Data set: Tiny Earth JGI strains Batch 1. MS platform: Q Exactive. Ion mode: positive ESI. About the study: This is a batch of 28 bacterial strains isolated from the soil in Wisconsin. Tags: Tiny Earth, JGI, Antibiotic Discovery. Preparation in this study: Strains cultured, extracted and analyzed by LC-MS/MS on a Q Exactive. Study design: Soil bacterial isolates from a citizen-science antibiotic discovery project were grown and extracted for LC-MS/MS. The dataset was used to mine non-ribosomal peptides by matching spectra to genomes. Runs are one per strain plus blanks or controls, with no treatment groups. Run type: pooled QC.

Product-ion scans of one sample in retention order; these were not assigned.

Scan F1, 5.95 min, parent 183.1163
strong (>30%): 70.0668 86.0981 98.9771
medium (5-30%): 116.0725 120.0826 72.0824 116.9878 155.1200 143.1199 181.0997

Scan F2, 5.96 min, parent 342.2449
strong (>30%): 70.0668 229.1579 86.0982
medium (5-30%): 245.1167 116.0726 72.0825 84.0826 247.1144 129.1043 244.1326

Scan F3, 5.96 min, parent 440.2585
strong (>30%): 70.0668 229.1579
medium (5-30%): 86.0982 116.0726 245.1167 84.0826 110.0732 72.0824 129.1043 244.1325

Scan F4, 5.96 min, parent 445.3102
strong (>30%): 70.0669
medium (5-30%): 229.1581 86.0983 116.0727 84.0826 245.1168 110.0733 72.0825 129.1044 244.1327

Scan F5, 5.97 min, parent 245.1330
strong (>30%): 70.0668 211.1470 86.0981 229.1577
medium (5-30%): 120.0827 116.0725 183.1519 72.0824 138.1297 84.0825

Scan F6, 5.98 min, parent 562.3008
strong (>30%): 70.0669
medium (5-30%): 245.1170 229.1582 136.0779 84.0827 86.0983 183.1522 129.1044 120.0829 72.0825

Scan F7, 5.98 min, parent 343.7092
strong (>30%): 70.0668 229.1579 86.0982
medium (5-30%): 245.1166 116.0725 84.0825 72.0824 129.1043 244.1325 110.0732

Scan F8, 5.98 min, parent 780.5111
strong (>30%): 70.0671
medium (5-30%): 428.2212 203.1062 84.0828 86.0985 244.1697 129.1047 136.0782 183.1525 110.0735

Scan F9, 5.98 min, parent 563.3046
strong (>30%): 70.0669
medium (5-30%): 245.1170 229.1582 84.0826 136.0779 86.0983 183.1522 129.1044 120.0829 244.1329

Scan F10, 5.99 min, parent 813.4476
strong (>30%): 70.0671
medium (5-30%): 84.0829 203.1064 129.1048 110.0736 136.0782 86.0985 244.1336 244.1698 183.1526

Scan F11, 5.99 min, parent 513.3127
strong (>30%): 70.0669
medium (5-30%): 229.1581 86.0983 84.0826 110.0733 245.1169 129.1044 136.0779 72.0825 116.0727

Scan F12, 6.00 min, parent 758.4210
strong (>30%): 70.0671
medium (5-30%): 84.0828 86.0985 203.1063 428.2210 244.1334 129.1047 120.0832 183.1525 136.0782

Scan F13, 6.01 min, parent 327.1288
strong (>30%): 70.0668 229.1579 86.0982 120.0827
medium (5-30%): 116.0726 84.0826 244.1325 72.0824 245.1167 129.1043

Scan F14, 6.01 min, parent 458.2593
strong (>30%): 70.0669
medium (5-30%): 229.1581 86.0983 84.0826 110.0733 116.0727 245.1168 72.0825 129.1044 136.0779

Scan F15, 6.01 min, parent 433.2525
strong (>30%): 70.0668 229.1578
medium (5-30%): 84.0825 86.0982 245.1165 116.0725 72.0824 110.0732 129.1042 244.1324

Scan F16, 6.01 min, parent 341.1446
strong (>30%): 70.0668 229.1579
medium (5-30%): 86.0982 84.0826 116.0726 245.1166 72.0824 244.1325 129.1043 110.0732

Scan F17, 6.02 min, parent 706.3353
strong (>30%): 70.0670
medium (5-30%): 244.1333 86.0984 84.0828 129.1046 203.1062 72.0827 136.0781 183.1525 245.1174

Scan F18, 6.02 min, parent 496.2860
strong (>30%): 70.0668 229.1579
medium (5-30%): 86.0982 245.1166 110.0732 84.0825 116.0725 183.1519 129.1042 72.0824

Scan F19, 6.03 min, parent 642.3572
strong (>30%): 70.0670
medium (5-30%): 244.1331 86.0984 84.0827 229.1584 129.1046 183.1524 110.0734 136.0780 72.0826

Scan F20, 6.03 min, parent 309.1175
strong (>30%): 70.0669 229.1580 86.0983
medium (5-30%): 84.0827 72.0826 116.0727 120.0829 244.1325 129.1045 245.1166

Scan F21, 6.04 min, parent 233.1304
strong (>30%): 70.0668 211.1469 86.0982
medium (5-30%): 229.1575 183.1519 72.0824 116.0725 138.1298 120.0827 98.0619

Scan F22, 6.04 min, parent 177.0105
strong (>30%): 70.0669 86.0983 98.9773
medium (5-30%): 116.0726 72.0825 120.0828 84.0826 116.9879 98.0620
weak (<5%): 71.0702

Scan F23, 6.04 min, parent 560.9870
strong (>30%): 70.0669
medium (5-30%): 84.0827 229.1582 86.0983 183.1522 136.0779 245.1169 72.0825 286.1801 129.1044

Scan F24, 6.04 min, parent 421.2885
strong (>30%): 70.0668 229.1578
medium (5-30%): 86.0982 84.0825 116.0725 286.1796 72.0824 245.1165 129.1042 244.1324

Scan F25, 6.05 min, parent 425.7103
strong (>30%): 70.0668 229.1577
medium (5-30%): 86.0981 84.0825 116.0725 72.0824 245.1165 286.1796 129.1042 110.0732

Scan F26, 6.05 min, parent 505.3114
strong (>30%): 70.0669 229.1580
medium (5-30%): 86.0983 84.0826 110.0733 183.1521 245.1168 286.1800 116.0726 136.0778

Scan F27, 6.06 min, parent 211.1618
strong (>30%): 70.0671 86.0985 183.1526
medium (5-30%): 116.0730 138.1303 120.0832 155.1571 114.0937 98.0622 72.0827

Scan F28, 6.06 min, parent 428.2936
strong (>30%): 70.0668 229.1577
medium (5-30%): 86.0981 84.0825 116.0725 286.1795 72.0824 129.1042 110.0731 183.1518

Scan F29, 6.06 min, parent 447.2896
strong (>30%): 70.0669
medium (5-30%): 229.1581 86.0984 84.0827 72.0826 116.0728 110.0734 129.1045 286.1796 183.1522

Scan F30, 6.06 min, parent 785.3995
strong (>30%): 70.0670
medium (5-30%): 84.0828 203.1063 183.1525 86.0985 244.1333 129.1047 229.1586 244.1697 428.2210

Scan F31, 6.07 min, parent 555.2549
strong (>30%): 70.0669
medium (5-30%): 183.1523 229.1583 286.1805 136.0780 84.0827 211.1476 86.0984 245.1172 244.1330

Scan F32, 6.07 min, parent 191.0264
strong (>30%): 70.0668 86.0982
medium (5-30%): 98.9772 183.1519 116.0725 120.0827 72.0824 138.1298 98.0619 84.0826

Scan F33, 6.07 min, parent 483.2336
strong (>30%): 70.0668 229.1576
medium (5-30%): 86.0981 157.0994 84.0825 183.1518 286.1795 110.0731 116.0725 129.1042

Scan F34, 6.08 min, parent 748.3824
strong (>30%): 70.0670
medium (5-30%): 244.1333 84.0828 86.0985 229.1586 203.1062 129.1047 428.2211 245.1174 136.0781

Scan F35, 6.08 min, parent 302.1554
strong (>30%): 229.1576 70.0668
medium (5-30%): 86.0981 286.1793 116.0725 84.0825 244.1322 72.0824 230.1611 120.0826

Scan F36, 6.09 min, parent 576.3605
strong (>30%): 70.0669
medium (5-30%): 183.1523 286.1803 84.0827 229.1582 86.0983 136.0780 211.1475 244.1329 245.1171

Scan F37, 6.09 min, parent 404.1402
strong (>30%): 70.0668 229.1576
medium (5-30%): 86.0981 84.0825 286.1794 157.0994 116.0725 230.1612 72.0824 129.1042

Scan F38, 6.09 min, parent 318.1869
strong (>30%): 229.1577 70.0668
medium (5-30%): 86.0981 286.1796 230.1613 116.0725 84.0825 244.1323 72.0824 129.1042

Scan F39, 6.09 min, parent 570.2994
strong (>30%): 70.0670
medium (5-30%): 84.0827 183.1523 86.0984 229.1583 136.0780 286.1803 211.1476 244.1330 72.0826

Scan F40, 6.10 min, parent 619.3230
strong (>30%): 70.0669
medium (5-30%): 183.1522 286.1803 136.0779 211.1475 244.1329 245.1171 84.0827 86.0983 229.1582

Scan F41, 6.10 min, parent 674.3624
strong (>30%): 70.0670 244.1332
medium (5-30%): 86.0984 84.0827 229.1584 129.1046 183.1524 203.1061 136.0781 147.0790

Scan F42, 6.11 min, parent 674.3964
strong (>30%): 70.0671 244.1336
medium (5-30%): 86.0986 229.1589 428.2217 129.1048 84.0829 183.1527 147.0792 203.1064

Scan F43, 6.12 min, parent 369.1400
strong (>30%): 70.0668 229.1577
medium (5-30%): 86.0982 84.0825 286.1795 72.0824 116.0725 129.1042 244.1324 110.0732

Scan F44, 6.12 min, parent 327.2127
strong (>30%): 70.0669 229.1579
medium (5-30%): 86.0983 72.0825 84.0826 116.0727 286.1795 244.1325 129.1044 120.0829

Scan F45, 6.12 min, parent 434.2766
strong (>30%): 70.0667 229.1576
medium (5-30%): 86.0981 84.0825 286.1794 244.1322 183.1517 72.0823 129.1041 116.0724

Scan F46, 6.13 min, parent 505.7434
strong (>30%): 70.0668 229.1577
medium (5-30%): 286.1796 183.1518 86.0981 84.0825 110.0731 136.0777 211.1470 244.1324

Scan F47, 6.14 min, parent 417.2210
strong (>30%): 70.0668 229.1577
medium (5-30%): 86.0981 84.0825 286.1795 116.0725 244.1323 72.0824 129.1042 183.1518

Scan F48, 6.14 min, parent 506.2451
strong (>30%): 70.0669 229.1580
medium (5-30%): 86.0982 286.1799 183.1520 84.0826 110.0732 136.0778 244.1326 211.1472

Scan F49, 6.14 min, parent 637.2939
strong (>30%): 70.0670
medium (5-30%): 244.1332 86.0984 229.1585 84.0828 129.1046 245.1172 110.0735 72.0826 226.1223

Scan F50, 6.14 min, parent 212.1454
strong (>30%): 70.0668 86.0982 183.1520
medium (5-30%): 138.1298 98.0619 155.1566 114.0933 116.0726 154.0759 120.0828

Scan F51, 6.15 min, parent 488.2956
strong (>30%): 70.0668
medium (5-30%): 229.1579 86.0982 286.1799 183.1520 244.1326 84.0826 110.0732 72.0825 136.0778

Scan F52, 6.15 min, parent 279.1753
strong (>30%): 70.0668 229.1578 86.0981
medium (5-30%): 120.0827 244.1324 116.0725 72.0824 84.0825 129.1042 167.0839

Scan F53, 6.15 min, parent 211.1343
strong (>30%): 70.0671 86.0985 183.1526
medium (5-30%): 138.1302 155.1570 98.0622 114.0937 116.0730 154.0764 120.0832

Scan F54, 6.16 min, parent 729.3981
strong (>30%): 70.0670
medium (5-30%): 244.1331 226.1222 86.0984 115.0888 147.0789 72.0826 169.1364 245.1171 84.0827

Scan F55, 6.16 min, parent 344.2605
strong (>30%): 70.0668 229.1577 86.0981
medium (5-30%): 72.0824 286.1795 84.0825 116.0725 244.1323 129.1042 98.9771

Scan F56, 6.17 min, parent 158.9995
strong (>30%): 86.0982 70.0669 98.9772
medium (5-30%): 72.0825 138.1299 116.0726 98.0620 120.0828 87.1016
weak (<5%): 155.1566

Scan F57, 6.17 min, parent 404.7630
strong (>30%): 70.0668 229.1579
medium (5-30%): 86.0982 84.0825 129.1043 244.1325 72.0824 116.0726 286.1797 110.0732

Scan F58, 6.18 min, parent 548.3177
strong (>30%): 70.0671
medium (5-30%): 229.1587 86.0985 244.1334 136.0782 183.1526 84.0829 72.0827 129.1047 226.1226

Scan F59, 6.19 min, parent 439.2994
strong (>30%): 70.0668 229.1578
medium (5-30%): 86.0981 244.1324 84.0825 116.0725 72.0824 129.1042 110.0731 286.1797

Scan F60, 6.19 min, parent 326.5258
strong (>30%): 70.0669 229.1580 86.0982
medium (5-30%): 244.1327 72.0825 116.0726 167.0841 84.0826 244.1689 129.1043

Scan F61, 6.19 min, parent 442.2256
strong (>30%): 70.0669
medium (5-30%): 229.1581 86.0983 84.0827 72.0825 116.0727 110.0733 244.1326 129.1044 120.0829

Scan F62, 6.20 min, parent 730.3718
strong (>30%): 70.0670
medium (5-30%): 244.1332 226.1224 86.0984 115.0888 147.0789 169.1365 72.0826 203.1061 244.1694

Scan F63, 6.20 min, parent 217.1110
strong (>30%): 70.0668 211.1470 86.0982
medium (5-30%): 183.1519 120.0827 72.0824 116.0725 167.0840 212.1506 138.1298

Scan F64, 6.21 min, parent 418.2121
strong (>30%): 70.0668
medium (5-30%): 229.1577 86.0981 84.0825 244.1323 129.1042 116.0725 72.0824 167.0839 110.0731

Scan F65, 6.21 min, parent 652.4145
strong (>30%): 70.0670 244.1333
medium (5-30%): 226.1224 86.0984 244.1694 110.0735 203.1062 129.1046 169.1365 245.1173

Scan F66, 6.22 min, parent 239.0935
strong (>30%): 70.0668 211.1471
medium (5-30%): 86.0982 229.1578 167.0840 120.0827 72.0824 116.0726 183.1519 84.0826

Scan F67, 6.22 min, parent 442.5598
strong (>30%): 70.0668 229.1578
medium (5-30%): 86.0982 244.1324 116.0725 84.0825 72.0824 129.1042 110.0732 136.0777

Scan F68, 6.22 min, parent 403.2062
strong (>30%): 70.0668
medium (5-30%): 229.1577 167.0839 84.0825 86.0981 244.1686 129.1042 244.1325 72.0824 116.0725

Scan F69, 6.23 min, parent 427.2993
strong (>30%): 70.0667
medium (5-30%): 229.1576 84.0825 167.0838 86.0981 129.1042 244.1684 244.1323 72.0823 116.0725

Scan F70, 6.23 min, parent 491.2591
strong (>30%): 70.0670
medium (5-30%): 229.1585 86.0984 244.1332 244.1694 72.0826 84.0828 129.1046 110.0735 136.0781

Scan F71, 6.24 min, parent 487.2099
strong (>30%): 70.0668
medium (5-30%): 229.1577 86.0981 244.1324 244.1685 72.0824 84.0825 129.1042 136.0776 110.0731

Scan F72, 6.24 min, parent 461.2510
strong (>30%): 70.0668
medium (5-30%): 229.1578 86.0982 244.1325 72.0824 84.0825 116.0725 129.1042 110.0732 136.0777

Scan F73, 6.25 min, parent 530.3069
strong (>30%): 70.0668
medium (5-30%): 229.1580 244.1688 244.1327 86.0982 84.0826 136.0778 129.1043 72.0824 217.1367

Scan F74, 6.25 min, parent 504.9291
strong (>30%): 70.0668
medium (5-30%): 229.1577 244.1686 86.0981 244.1324 84.0825 136.0777 129.1042 110.0731 116.0725

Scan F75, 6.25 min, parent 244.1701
strong (>30%): 70.0669 211.1472
medium (5-30%): 167.0841 86.0983 244.1688 229.1579 72.0825 120.0828 185.0950 116.0727

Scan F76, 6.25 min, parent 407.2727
strong (>30%): 70.0668
medium (5-30%): 167.0839 84.0825 229.1575 244.1684 86.0981 56.0510 129.1042 72.0824 84.0461

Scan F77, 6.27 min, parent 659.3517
strong (>30%): 70.0670 244.1331
medium (5-30%): 244.1692 86.0984 147.0789 183.1523 169.1364 129.1045 136.0780 84.0827

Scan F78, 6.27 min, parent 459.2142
strong (>30%): 70.0668
medium (5-30%): 229.1579 86.0982 244.1326 72.0824 84.0826 244.1687 116.0726 129.1043 110.0732

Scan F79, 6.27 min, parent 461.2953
strong (>30%): 70.0668
medium (5-30%): 229.1577 244.1324 86.0981 244.1685 116.0725 72.0824 129.1042 84.0825 110.0731

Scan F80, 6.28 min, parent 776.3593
strong (>30%): 70.0671
medium (5-30%): 244.1697 84.0828 129.1047 217.1373 147.1154 86.0985 203.1063 136.0782 428.2209

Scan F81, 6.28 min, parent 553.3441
strong (>30%): 70.0668
medium (5-30%): 244.1686 229.1577 84.0825 129.1042 86.0981 136.0777 244.1326 217.1365 147.1149

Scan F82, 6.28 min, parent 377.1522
strong (>30%): 70.0668
medium (5-30%): 167.0840 84.0825 229.1577 244.1686 86.0982 56.0511 129.1043 72.0824 84.0462

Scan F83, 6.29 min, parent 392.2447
strong (>30%): 70.0668
medium (5-30%): 167.0839 84.0825 229.1576 56.0511 244.1685 86.0982 129.1042 84.0462 72.0824

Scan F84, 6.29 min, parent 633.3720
strong (>30%): 70.0670
medium (5-30%): 244.1331 86.0984 244.1693 229.1584 147.0790 84.0828 136.0781 129.1046 72.0826

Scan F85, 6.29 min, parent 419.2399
strong (>30%): 70.0668
medium (5-30%): 167.0841 84.0826 229.1579 244.1687 56.0511 129.1043 86.0982 244.1328 217.1368

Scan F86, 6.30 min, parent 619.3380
strong (>30%): 70.0669 244.1328
medium (5-30%): 229.1581 244.1689 86.0983 183.1521 147.0787 136.0779 129.1044 169.1362

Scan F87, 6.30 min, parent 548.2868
strong (>30%): 70.0668
medium (5-30%): 229.1578 244.1687 84.0825 244.1326 86.0982 129.1043 136.0777 217.1366 72.0824

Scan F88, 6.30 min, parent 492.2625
strong (>30%): 70.0668
medium (5-30%): 229.1576 244.1324 244.1684 86.0981 84.0825 129.1042 110.0731 72.0823 116.0725

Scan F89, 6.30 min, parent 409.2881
strong (>30%): 70.0668
medium (5-30%): 167.0841 84.0826 229.1579 244.1688 86.0982 129.1043 56.0511 244.1328 217.1368

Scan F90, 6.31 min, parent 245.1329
strong (>30%): 70.0669 211.1474 167.0842 86.0983 229.1581
medium (5-30%): 215.1423 245.1323 120.0829 185.0950 217.1369

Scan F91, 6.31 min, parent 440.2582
strong (>30%): 70.0668
medium (5-30%): 229.1578 86.0982 244.1325 72.0824 84.0826 116.0726 129.1043 110.0732 244.1686

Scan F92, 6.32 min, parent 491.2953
strong (>30%): 70.0669 229.1583
medium (5-30%): 244.1331 244.1692 86.0983 129.1045 217.1371 110.0734 72.0826 84.0827

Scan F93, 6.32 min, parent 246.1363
strong (>30%): 70.0668 211.1470
medium (5-30%): 86.0982 167.0840 72.0824 229.1577 244.1686 120.0828 84.0826 215.1419

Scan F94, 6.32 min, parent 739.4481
strong (>30%): 70.0669 244.1330
medium (5-30%): 244.1691 147.0788 169.1363 86.0983 197.1317 217.1370 129.1045 203.1060

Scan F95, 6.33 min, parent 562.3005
strong (>30%): 70.0669
medium (5-30%): 229.1582 244.1329 244.1691 84.0826 136.0779 86.0983 129.1044 217.1369 72.0825

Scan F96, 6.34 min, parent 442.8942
strong (>30%): 70.0669 229.1581
medium (5-30%): 244.1328 215.1423 86.0983 72.0825 116.0727 244.1689 110.0733 129.1044

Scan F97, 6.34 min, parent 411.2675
strong (>30%): 70.0668
medium (5-30%): 215.1419 86.0982 229.1576 84.0825 167.0839 72.0824 244.1322 129.1042 56.0511

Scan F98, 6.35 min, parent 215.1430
strong (>30%): 70.0668 211.1471 86.0982
medium (5-30%): 215.1420 167.0840 72.0824 120.0828 116.0726 185.1676 183.1520

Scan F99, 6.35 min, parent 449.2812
strong (>30%): 70.0667
medium (5-30%): 215.1418 229.1575 86.0981 244.1322 72.0823 116.0724 84.0825 110.0731 129.1041

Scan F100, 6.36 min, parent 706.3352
strong (>30%): 70.0669 244.1329
medium (5-30%): 147.0788 169.1363 86.0983 197.1317 244.1688 72.0826 213.1632 203.1059
